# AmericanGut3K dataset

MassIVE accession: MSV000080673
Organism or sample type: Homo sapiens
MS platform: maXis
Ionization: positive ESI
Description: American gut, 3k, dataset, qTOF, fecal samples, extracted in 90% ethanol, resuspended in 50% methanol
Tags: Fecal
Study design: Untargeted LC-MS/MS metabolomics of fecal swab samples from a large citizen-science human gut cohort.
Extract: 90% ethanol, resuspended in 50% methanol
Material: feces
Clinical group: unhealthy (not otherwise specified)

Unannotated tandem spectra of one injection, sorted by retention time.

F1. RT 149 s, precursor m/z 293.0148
         m/e Relative (%)
=========================
    100.1107            8
    150.0878            8
    153.0591            8
    162.0585            8
    166.0982            9
    171.1377           10
    174.0765           10
    178.0754           10
    183.0330           11
    191.0847            8
    192.1018           14
    194.1689           11
    196.0767            9
    199.0807            8
    199.9631           11
    205.0888           14
    208.1132            9
    214.0845           17
    216.1101            8
    218.0862           10
    233.1372            9
    235.0452           11
    238.0640           11
    247.0607           11
    249.0630           10
    271.1371           10
    279.7751           10
    293.0156          100

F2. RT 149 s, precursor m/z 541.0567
         m/e Relative (%)
=========================
    156.0125           35
    157.0140            3
    210.0982            2
    271.0317          100
    272.0356           11
    273.0285            4

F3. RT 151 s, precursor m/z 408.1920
         m/e Relative (%)
=========================
    349.1842           59
    350.1566            3
    350.1870           11
    408.1935          100

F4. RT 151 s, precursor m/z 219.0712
         m/e Relative (%)
=========================
    119.0036            4
    139.0553            7
    146.0428           10
    147.0371            5
    150.0690            5
    152.0781            4
    155.0468            8
    161.0108            4
    161.0497            7
    161.0692           20
    168.0524           23
    177.0069            4
    181.0645            6
    184.0731            5
    190.0666           39
    192.0018            5
    196.0655            6
    201.1081            4
    207.0548            5
    209.1437            3
    219.0701          100

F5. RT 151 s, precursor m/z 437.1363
         m/e Relative (%)
=========================
     87.0760            3
    142.0789            3
    159.9219            4
    171.1383            4
    195.0517            4
    209.0444            4
    216.0480            5
    221.0714            4
    233.0676            5
    241.1674            4
    251.0783            4
    265.0942            9
    277.0995            7
    280.1121            4
    283.1206            4
    306.1514            4
    321.1267            5
    335.0938            4
    361.9775            5
    365.0013            4
    372.2585            4
    379.1018            5
    379.1271           16
    380.1209            5
    391.0372            5
    419.2289            4
    435.2001            3
    437.1377          100

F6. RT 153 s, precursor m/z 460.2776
         m/e Relative (%)
=========================
     89.0615            8
    120.0857            4
    133.0790            5
    139.0373            4
    146.0603            4
    153.0599            4
    157.0606            4
    180.1029            4
    192.0952            4
    202.0561            5
    221.0873            4
    245.1198            5
    271.1110            5
    277.0615            5
    277.8471            5
    288.7066            7
    294.1392            4
    302.0986            4
    302.7569            5
    334.6534            4
    347.0049            4
    371.6801            4
    377.1175            4
    423.1498            5
    442.2111            4
    446.2709            5
    458.1877            9
    460.2779          100

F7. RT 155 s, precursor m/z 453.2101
         m/e Relative (%)
=========================
     87.0449            2
    110.0706            1
    192.1048            2
    196.0257            2
    209.1030            2
    221.1675            1
    232.1083            2
    233.0345            1
    235.1122            2
    237.0284            2
    244.1539            1
    249.1664            2
    269.0739            2
    290.8601            1
    291.0920            1
    322.0609            1
    339.1584            1
    342.1721            1
    344.9847            1
    374.9557            2
    389.1083            2
    412.2580            2
    421.2482            2
    434.1620            2
    434.1955            2
    450.8928            2
    451.2162            7
    453.2112          100

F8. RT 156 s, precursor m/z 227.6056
         m/e Relative (%)
=========================
     89.0610            7
    111.0784            6
    119.9469            7
    122.1064            9
    126.0477            6
    137.0094           10
    145.0212           16
    146.0215           11
    161.0654           49
    161.0893            8
    163.0266           11
    174.0775           14
    181.0420            7
    181.9536           10
    183.0789           61
    186.0093            8
    187.0343            6
    189.0428           27
    196.0859           32
    205.0423           13
    205.0925          100
    206.0959           10
    207.0552           37
    207.0852           10
    211.0189            7
    211.0684            6
    211.1315            8
    215.1389            7

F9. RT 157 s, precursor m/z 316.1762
         m/e Relative (%)
=========================
     97.0300            4
    137.0938            2
    138.1269            3
    149.1390            2
    154.1223           30
    155.1284            3
    166.1215           30
    167.1309            3
    195.1149            2
    196.1349          100
    197.1388            8
    220.1334           20
    221.1304            3
    230.1512            2
    235.0369            2
    250.1434            8
    262.1464           10
    280.1544            9
    298.1643            7
    314.1125            3
    314.1947            4
    316.1776           29

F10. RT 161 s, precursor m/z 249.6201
         m/e Relative (%)
=========================
     89.0279            5
    100.9915            4
    108.0352            6
    124.9961            5
    126.0460            9
    128.9198            4
    135.1210            5
    139.0488            6
    145.0191            4
    148.0572            9
    152.0583            5
    160.0591            5
    161.0658           53
    163.0275           48
    164.0210            5
    174.0756           11
    179.0177            4
    181.0370            4
    182.0719            4
    183.0784           12
    189.0456           24
    196.0850           17
    205.0915           42
    206.0929            4
    207.0548           37
    225.0641            9
    227.1051          100
    233.0731           33

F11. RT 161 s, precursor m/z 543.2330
         m/e Relative (%)
=========================
    126.0909            7
    143.0665            6
    145.0234            6
    187.0000            6
    189.0410            6
    195.0976            6
    207.0534           17
    233.0659            9
    243.1678            8
    251.0746           15
    277.0944           14
    341.1154            6
    348.1271            6
    371.1234            5
    392.2362            6
    398.0072            7
    402.0558            6
    403.0939           19
    427.6523            6
    439.1181            6
    453.1975            7
    467.3117            6
    485.1125            6
    497.2283          100
    498.2320           36
    523.0576            6
    541.2834           11
    541.3795            5

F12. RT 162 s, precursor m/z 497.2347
         m/e Relative (%)
=========================
    437.2356           20
    438.2374            6
    494.2254            3
    495.2427          100
    497.2363           66

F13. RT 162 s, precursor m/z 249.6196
         m/e Relative (%)
=========================
     89.0607            7
     99.0490            9
    139.0484           23
    145.0135           14
    154.0790            7
    161.0660           58
    162.0621            8
    163.0284            7
    174.0155            9
    174.0732           18
    177.1336            8
    181.0403           22
    183.0802           46
    189.0458           48
    191.1183            7
    191.9580           14
    193.0780            9
    196.0884           15
    205.0896           47
    207.0545           76
    213.1477            7
    218.1011            8
    221.8132            7
    227.1057          100
    229.0610            7
    233.0715           26
    237.0567            7
    248.0961           11

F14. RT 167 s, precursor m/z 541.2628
         m/e Relative (%)
=========================
     89.0585            2
    109.0269            1
    174.0808            1
    207.0597            2
    207.1245            1
    225.1020            2
    238.0323            1
    239.1430            2
    257.0870            3
    291.0879            1
    305.1587            1
    312.1827            2
    322.1302            2
    331.1994            1
    335.1454            2
    343.1392            1
    379.0925            1
    381.1388            1
    386.9809            1
    403.1071            2
    424.2090            1
    438.0663            2
    446.1867            2
    481.2613            2
    520.2745            3
    525.2021            2
    539.2676           23
    541.2618          100

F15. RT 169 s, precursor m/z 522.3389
         m/e Relative (%)
=========================
     87.0434            3
     89.0598           45
    131.0705            2
    133.0858           44
    134.0901            3
    177.1125           19
    221.1385            6
    265.1638            3
    309.1914            3
    415.2528            2
    459.2797            3
    503.3062          100
    504.3103           21
    505.3118            4
    520.3326           94
    522.3390            5

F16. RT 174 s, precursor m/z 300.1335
         m/e Relative (%)
=========================
    115.0761           19
    139.0514           13
    146.0419           25
    159.0524           20
    164.0742           11
    166.1227           14
    177.0581           19
    180.0978           14
    181.0617           26
    183.0791           14
    190.0632           16
    203.0854           13
    205.0925           13
    210.1194           12
    218.0974           14
    222.1198           10
    227.0999           11
    233.0713           11
    249.1208           16
    250.1399           14
    251.0799           29
    254.2726           10
    266.1502           14
    274.1715           11
    277.0996           15
    282.1332           18
    298.1541           14
    300.1371          100

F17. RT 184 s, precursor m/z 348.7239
         m/e Relative (%)
=========================
     80.0537           12
     87.0453            9
     89.0592           96
     90.0630            3
     91.0772            3
    102.0672           17
    107.0711            4
    124.0817           17
    133.0856          100
    134.0871            5
    144.0783            6
    146.0950            4
    147.0459            3
    155.0989           22
    161.0607            3
    164.1039            8
    166.0919            3
    168.1107            3
    175.0973            4
    177.1142           73
    178.1157            5
    195.1208            3
    199.1235           24
    221.1406           22
    243.1531            9
    283.1719            3
    340.2168            9
    347.1826            9

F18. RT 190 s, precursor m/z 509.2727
         m/e Relative (%)
=========================
     89.0584            2
    133.0857            3
    199.1155            2
    221.1366            2
    239.1451            3
    288.0963            2
    305.1101            2
    306.1059            2
    331.1200            2
    331.1901            3
    335.2016            2
    357.1672            4
    372.1703            3
    375.1768           11
    376.1870            4
    391.1472            2
    393.1886           21
    394.1916            3
    412.2054            2
    421.2012            3
    422.2012            2
    430.2149            4
    430.7135            2
    488.2700            2
    491.2547            2
    501.2909            5
    507.2660            2
    509.2736          100

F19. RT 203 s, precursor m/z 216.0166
         m/e Relative (%)
=========================
     86.0600            2
     91.0532            2
    111.0805            2
    123.0836            1
    134.0447            2
    137.0148            4
    139.1108            2
    151.0078            2
    152.1497            2
    164.9648            1
    165.0114           28
    166.0199           38
    166.9926            2
    167.0216            4
    172.1659            1
    175.0601            2
    181.0154            2
    184.0430            1
    197.1524            2
    198.1862            9
    202.0352            1
    216.0177          100

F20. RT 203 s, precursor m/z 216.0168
         m/e Relative (%)
=========================
     86.0593            1
    100.0771            2
    110.0069            1
    134.0475            1
    137.0181            6
    138.0249            1
    156.1755            2
    164.9784            1
    165.0122           19
    166.0201           38
    166.0490            2
    167.0218            6
    168.0146            1
    178.9893            1
    183.1085            2
    196.0669            1
    198.1502            1
    198.1871           14
    199.1135            1
    208.0252            1
    216.0156          100

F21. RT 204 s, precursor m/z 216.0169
         m/e Relative (%)
=========================
     84.9594            2
    121.1062            1
    157.0212            2
    165.0128           22
    166.0206           29
    167.0217            4
    169.1212            2
    178.0704            2
    187.1469            1
    192.9647            1
    198.1228            2
    198.1861            9
    199.1908            2
    216.0162          100

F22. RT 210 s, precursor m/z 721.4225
         m/e Relative (%)
=========================
     87.0418           11
     89.0601           81
    131.0702           13
    133.0853          100
    137.0623           10
    155.0723           15
    177.1133           45
    199.1008           13
    217.1055           13
    283.1763           14
    327.2029           12
    393.2130            9
    415.2589           12
    419.2202           12
    437.2371           18
    479.2420           11
    481.2660           23
    525.2814           11
    570.3048           11
    595.3320           10
    710.4042           39
    710.9066           19
    711.4071           22
    711.9053           19
    718.3840           52
    718.8910           30
    719.4109           42
    719.9084           22

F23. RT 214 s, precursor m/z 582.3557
         m/e Relative (%)
=========================
     80.0551            9
     87.0422           13
     89.0592          100
    102.0687           21
    103.0429           10
    124.0804           10
    131.0699            6
    133.0848           94
    134.0884            7
    137.0636            6
    146.0926            7
    155.1008           33
    168.1112           10
    175.0965           11
    177.1132           75
    199.1266           32
    209.1297            7
    210.1127            7
    219.1250            8
    221.1370           36
    243.1542           28
    254.1483            5
    265.1639           10
    283.1783            6
    329.1764            5
    575.8455           10
    579.3529            6
    579.8376            6

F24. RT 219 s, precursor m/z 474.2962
         m/e Relative (%)
=========================
     80.0538            1
    115.0781            1
    133.0879            2
    168.1011            3
    177.1130            2
    178.0854            3
    179.0958            2
    194.1043            4
    207.1142            3
    221.1380            2
    293.1827            1
    303.1331            1
    313.1910           14
    314.1941            5
    329.1876            2
    330.1956            3
    331.2012           41
    332.2051            7
    333.2084            2
    347.1983            3
    348.2030           15
    349.2081            9
    350.2215            3
    454.2559            1
    456.2865            4
    457.2868            2
    472.2802           25
    474.2966          100

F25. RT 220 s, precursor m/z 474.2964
         m/e Relative (%)
=========================
     89.0595            1
    115.0784            1
    133.0860            1
    160.0780            1
    168.1036            3
    177.1028            2
    178.0851            1
    179.0965            1
    180.1049            1
    194.1075            2
    195.1120            1
    207.1141            2
    208.1187            1
    303.1710            1
    313.1927           10
    314.1983            2
    330.1887            1
    331.2029           26
    332.2052            6
    333.2081            1
    347.1989            1
    348.2053            5
    349.2152            8
    350.2168            1
    456.2874            3
    457.2899            1
    472.2817            8
    474.2964          100

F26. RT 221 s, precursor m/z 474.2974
         m/e Relative (%)
=========================
     87.0448            1
     89.0604            8
    124.0808            1
    133.0872            5
    146.0937            1
    155.1011            1
    160.0767            1
    166.0903            1
    166.1233            1
    168.1041            2
    177.1132            4
    178.0876            2
    188.1055            1
    194.1056            3
    199.1290            2
    207.1142            2
    221.1358            1
    313.1938           12
    314.1949            2
    331.2026           25
    332.2059            5
    348.2034            3
    349.2130            2
    350.2182            1
    456.2858            2
    457.2899            1
    472.2825            5
    474.2975          100

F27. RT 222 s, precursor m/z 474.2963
         m/e Relative (%)
=========================
     89.0599           10
    124.0811            2
    133.0858           11
    144.0766            2
    146.0912            1
    166.0903            4
    168.1040            4
    175.0855            1
    177.1134            5
    178.0887            2
    180.1033            2
    188.1046            3
    194.1064            3
    195.1158            1
    199.1254            2
    221.1362            2
    265.1665            2
    313.1907           11
    314.1903            1
    330.1978            1
    331.2027           33
    332.2062            7
    348.2055            4
    349.2142            4
    350.2170            1
    456.2872            2
    472.2850            4
    474.2963          100

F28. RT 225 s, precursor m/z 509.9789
         m/e Relative (%)
=========================
     80.0529           13
     87.0428            9
     89.0594          100
    102.0693           16
    131.0692            9
    133.0871           99
    134.0943            7
    144.0750           27
    146.0929           10
    152.0630           11
    155.0998           17
    166.0880           12
    175.0909           10
    177.1116           44
    199.1256           21
    207.0581            8
    210.1141            7
    221.1405           32
    232.1305           32
    236.1279           16
    243.1564           17
    263.1407           13
    265.1633           17
    298.1724            8
    307.1627            7
    320.1760           10
    502.6556            9
    504.9774            8

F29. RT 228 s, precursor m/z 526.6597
         m/e Relative (%)
=========================
     80.0544            5
     87.0457           11
     89.0596           72
    102.0669            7
    117.0899            7
    124.0821           14
    131.0706            5
    133.0869          100
    134.0896            6
    144.0773            7
    146.0942           11
    155.0998           29
    166.0925           16
    168.1059            7
    177.1134           66
    178.1158           13
    190.1207            7
    199.1273           22
    210.1194           13
    215.1291            4
    221.1382           33
    232.1288            4
    239.1551            6
    243.1532            8
    248.7951            4
    254.1452            7
    265.1668            7
    437.2290            5

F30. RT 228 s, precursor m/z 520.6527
         m/e Relative (%)
=========================
     80.0538            8
     87.0451           12
     89.0591           67
     90.0632            6
    102.0679            7
    124.0806           25
    131.0687            5
    133.0858          100
    134.0902            5
    146.0938           31
    155.0992           23
    160.1041            6
    164.1061            6
    166.1054            6
    168.1111            6
    177.1123           53
    178.1181            5
    188.1066            7
    197.1143            6
    199.1264           18
    221.1387           36
    243.1540            7
    245.1398            5
    265.1675            8
    283.1721            7
    323.1049            5
    504.3199            6
    510.2373            5

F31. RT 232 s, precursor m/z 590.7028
         m/e Relative (%)
=========================
     80.0560           16
     89.0594           67
    100.0263           10
    111.0728           18
    124.0813           16
    133.0851          100
    146.0937           20
    154.1244           12
    155.0967           17
    166.0897           18
    168.1040           11
    177.1144           70
    180.1037           14
    180.1373           26
    181.1398           17
    186.1181           16
    188.1026           26
    198.1500           90
    221.1410           35
    240.1264           12
    241.0756           12
    243.1501           17
    265.1682           23
    276.1502           14
    287.1638           15
    299.1444           15
    336.8867           15
    409.1906           13

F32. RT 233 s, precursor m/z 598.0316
         m/e Relative (%)
=========================
     80.0545           18
     89.0606          100
     90.0625           12
    124.0837           16
    133.0862           81
    134.0911           14
    144.0790           18
    146.0925           12
    155.1007           17
    177.1127           66
    180.1427           22
    198.1511           20
    199.1277           18
    221.1381           39
    232.1289           11
    243.1520           15
    276.1502           12
    283.1815           14
    286.1877           12
    300.1868           16
    345.1864           15
    374.2147           11
    590.7080           20
    592.6840           24
    594.3821           22
    595.3503           40
    596.3895           13
    598.0278           15

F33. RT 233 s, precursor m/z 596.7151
         m/e Relative (%)
=========================
     80.0539           17
     87.0450           16
     89.0590           88
    102.0658           13
    124.0836           14
    131.0700           17
    133.0859          100
    144.0777            9
    146.0932           10
    155.0985           30
    175.0945            9
    177.1132           91
    180.1429           11
    190.1223           15
    198.1489           45
    199.1224           29
    221.1374           21
    232.1292           10
    243.1539           19
    265.1660           13
    287.6884            9
    309.1942           12
    441.2756            9
    585.6919            9
    591.0341           14
    593.2460            9
    593.3541           10
    594.3949           23

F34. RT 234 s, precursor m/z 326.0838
         m/e Relative (%)
=========================
     97.0476            6
    123.0263          100
    125.0208            8
    131.0470            5
    136.0801            5
    137.0587            5
    151.0976            4
    170.0653           10
    178.1008            5
    185.0792            6
    188.0711           29
    194.0940            5
    196.1289            5
    206.1150            5
    216.0665           45
    217.0612            8
    219.1735            5
    233.0428            8
    240.1605           14
    241.1655            6
    264.1504            4
    268.0588            5
    282.1277            6
    282.1652            6
    283.0474            5
    288.0719            5
    292.1424            7
    324.2311            9

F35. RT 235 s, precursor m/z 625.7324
         m/e Relative (%)
=========================
     89.0590            9
    133.0867            5
    177.1135            5
    204.9716            3
    212.9160            3
    245.9381           10
    246.9221            5
    247.9326            4
    267.9420            5
    269.9403            4
    274.9321            5
    285.9510            3
    287.9496            5
    290.9247            3
    291.1691            4
    331.9541            5
    393.9696            9
    413.9768            4
    455.9906            3
    475.9931            6
    477.9901            4
    540.0065           12
    541.0107            4
    558.0150            5
    609.3276            4
    622.0280          100
    623.0319           52
    624.0339            9

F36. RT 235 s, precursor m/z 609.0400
         m/e Relative (%)
=========================
     80.0584            9
     89.0601           77
    102.0693           11
    115.0749           10
    117.0920           15
    124.0810           10
    133.0858          100
    146.0948           12
    168.1048           19
    175.0963            9
    177.1115           55
    180.1018           61
    181.1055           14
    199.1260           23
    221.1398           29
    233.7845            9
    265.1631           24
    285.8474           19
    301.1554           15
    303.1403           10
    303.1737           29
    309.1901            9
    319.1703           19
    405.2666           10
    532.0942            9
    554.1425           12
    601.0124           10
    607.3203           23

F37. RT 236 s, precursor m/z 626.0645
         m/e Relative (%)
=========================
     89.0601           18
    133.0867           15
    155.1022            3
    177.1128           12
    221.1385            4
    229.9246            3
    245.9377            6
    247.9346            4
    265.9470            3
    267.9430            3
    269.9383            3
    273.1597            3
    274.9336            3
    288.9532            2
    289.9442            5
    291.1702            4
    331.9644            4
    351.9606            3
    393.9681            2
    477.9961            3
    478.9904            3
    540.0163            4
    541.0051            4
    559.0212            5
    609.3100            4
    622.0236           14
    623.0327          100
    624.0319           18

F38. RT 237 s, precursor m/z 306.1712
         m/e Relative (%)
=========================
     86.1003            7
    107.0481            6
    137.0934            9
    139.1106            5
    153.0041            5
    154.1215          100
    155.1260            5
    155.9751            7
    166.9441            6
    167.1107            8
    170.1507            4
    172.1303            7
    178.0461            7
    181.1252            6
    185.0872            6
    187.1786            5
    193.1476            5
    219.1212            4
    221.1631            9
    227.1325            5
    231.1483            5
    236.1586            7
    241.1009            6
    247.1310            6
    264.1288            4
    279.0669            5
    282.1559            5
    306.1667           12

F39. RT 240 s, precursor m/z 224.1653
         m/e Relative (%)
=========================
    107.0870            6
    137.0969            6
    152.1452            4
    154.1310           17
    197.0453            5
    205.1360            6
    206.1544           16
    224.1673          100

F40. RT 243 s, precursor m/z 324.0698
         m/e Relative (%)
=========================
    139.0822            8
    152.0798            5
    154.1234            6
    157.0739            7
    183.0436            5
    184.0732            6
    188.0698            6
    199.0968            5
    211.0334            7
    211.0715            5
    212.0702           25
    216.1485           10
    227.0595            6
    227.1967            5
    231.1585            7
    240.0652           73
    241.0651           19
    243.2237            7
    248.0977            6
    255.0294            5
    257.0144            7
    264.1401            8
    306.1198            5
    307.1452            7
    307.9177            5
    319.1408            6
    322.2199            6
    324.0715          100

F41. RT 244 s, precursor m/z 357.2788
         m/e Relative (%)
=========================
    110.1055            8
    119.0506            6
    122.1058            6
    133.1004            7
    138.0553            6
    147.0471            7
    149.1411           13
    161.1325            6
    175.1134           12
    187.1504           12
    188.1675            6
    189.1672            8
    194.1259            6
    203.1387            8
    207.1251            6
    215.1783           14
    217.1557            7
    241.0798            7
    243.1727            9
    261.1862            9
    263.2020            6
    291.1818            7
    309.2584            8
    315.1142            9
    339.2663            7
    355.1884            9
    355.2755           11
    357.2751          100

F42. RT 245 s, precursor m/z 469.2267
         m/e Relative (%)
=========================
    121.1034            4
    132.0850            5
    133.0987            7
    147.1135            5
    177.1152            7
    187.1475            5
    189.1649            4
    197.1322            6
    201.1664           11
    213.1617            7
    215.1806            6
    242.1644            4
    245.1536            5
    247.1709            4
    251.1414            5
    309.2614           22
    335.2451            5
    337.2564           14
    355.2599           43
    356.2707            9
    371.2616          100
    372.2567           13
    373.2179            6
    373.2792            6
    407.2288           23
    453.2337           42
    467.2980            6
    469.2310           49

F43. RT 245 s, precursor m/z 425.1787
         m/e Relative (%)
=========================
     83.0878            6
     92.0866            9
    100.0831            6
    117.0871           12
    144.0987            6
    155.0888            6
    158.1023            6
    163.1092            6
    164.1039            6
    165.1357           10
    173.1373            9
    175.1414           18
    180.1004            6
    181.1228           11
    198.1161            6
    234.0764            7
    256.2399            7
    277.1426           14
    305.1323           12
    307.1528            7
    315.1539            7
    327.1490            6
    333.2094            6
    350.7192           11
    365.1596           17
    406.2867            6
    409.2029            7
    425.1805          100

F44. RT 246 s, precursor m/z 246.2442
         m/e Relative (%)
=========================
     88.0716            8
     91.0550            7
    106.0873            6
    184.1719            4
    193.0381            8
    203.8973            9
    228.2234            6
    230.1834            8
    246.2450          100

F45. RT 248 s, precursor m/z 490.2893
         m/e Relative (%)
=========================
     89.0590           11
    124.0841            7
    165.0680           10
    167.0857            8
    175.1470           10
    177.1082           12
    180.9709            8
    189.1685            9
    205.1061            6
    209.1342            6
    210.0862            8
    215.1273            9
    221.1258            7
    223.1479           12
    226.1415            7
    228.1866            7
    245.1560            7
    303.1755            7
    319.1609            9
    320.1678            9
    337.2500            7
    378.1862            7
    393.2162           10
    394.3438            8
    395.2621            7
    419.1714            7
    431.2668            7
    490.2948          100

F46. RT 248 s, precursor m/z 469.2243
         m/e Relative (%)
=========================
     89.0594            4
    107.0540            5
    119.0878            6
    133.1000            7
    145.0981            5
    161.0975            5
    161.1370           11
    175.1498            4
    188.1051            7
    195.1067            5
    195.1389            6
    215.1451            5
    247.1690            5
    268.1255            6
    291.1556            5
    331.1376            6
    340.6876            5
    342.1320            7
    348.1700            5
    353.2422            6
    355.2722            7
    371.2573          100
    372.2642           36
    373.2668            7
    409.2094            5
    453.2381            6
    467.2158            6
    469.2256           66

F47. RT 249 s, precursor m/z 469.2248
         m/e Relative (%)
=========================
     81.0695            4
    102.0645            2
    111.1158            2
    135.1154            4
    149.1400            4
    159.1171            4
    161.1331            3
    171.1246            2
    189.1299            3
    199.1319            2
    201.1277            3
    229.1354            2
    235.1688            6
    243.1531            3
    251.1838            3
    285.1307            3
    298.1435            4
    301.1445            3
    310.2123            2
    325.1552            2
    326.1740            2
    355.2639            8
    371.1824            2
    371.2573          100
    372.2643           26
    373.2694            3
    391.1645            2
    469.2252           58

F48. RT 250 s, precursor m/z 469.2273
         m/e Relative (%)
=========================
     89.0620            4
    102.0666            5
    126.0860            3
    133.1005           12
    135.0846            3
    159.1162            3
    171.1165            3
    177.1150            3
    189.1127            4
    193.1193            3
    194.1553            3
    199.1151            3
    201.1262            3
    217.1584            3
    235.1670            4
    279.1440            4
    285.1743            3
    288.1564            4
    296.1230            5
    353.2507            5
    355.2581            6
    371.2589          100
    372.2613           25
    406.1880            3
    453.2096            3
    467.1976            5
    467.2980            3
    469.2245           42

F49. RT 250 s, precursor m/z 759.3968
         m/e Relative (%)
=========================
    126.0912           21
    133.0872           38
    161.0972           14
    207.1124           17
    210.1297           26
    220.8952           15
    252.1394           44
    270.1490           58
    271.1568           13
    280.1342           50
    283.0275           17
    293.0717           16
    297.1937           14
    303.1729          100
    335.2160           25
    339.1341           13
    346.1883           15
    372.2227           18
    395.2265           45
    405.2224           17
    406.2162           20
    467.2268           19
    470.2627           28
    595.3554           51
    690.2402           14
    697.3903           20
    756.6617           14
    757.3757           18

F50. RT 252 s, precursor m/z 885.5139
         m/e Relative (%)
=========================
     95.0497            6
    150.0929            5
    183.1075            5
    343.1624           28
    394.1990            5
    436.2177            6
    501.2850            5
    502.2864            5
    503.3083            4
    508.2503            4
    509.2502            4
    510.2619           15
    517.3188           13
    555.8325            5
    561.3054            9
    576.8503            4
    633.3312            5
    634.3297            5
    635.3408           21
    636.3470            8
    760.4264           17
    761.4294           14
    762.4307            6
    812.8040            4
    879.5129            5
    881.4806            7
    883.4949           41
    885.5136          100

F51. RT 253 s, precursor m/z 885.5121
         m/e Relative (%)
=========================
    190.1232            4
    213.1649            3
    260.1493            3
    297.1664            4
    343.1679           24
    381.2252            3
    468.2466            5
    508.2508            8
    509.2584            5
    510.2591           13
    517.3196            4
    561.3118            4
    628.3656            3
    633.3265            9
    635.3416           33
    636.3514            7
    641.4529            3
    687.3804            3
    759.4121            6
    760.3652            5
    760.4348           30
    761.4182            7
    762.4268            5
    805.4315            3
    863.0059            4
    882.4821            8
    883.4973           26
    885.5096          100
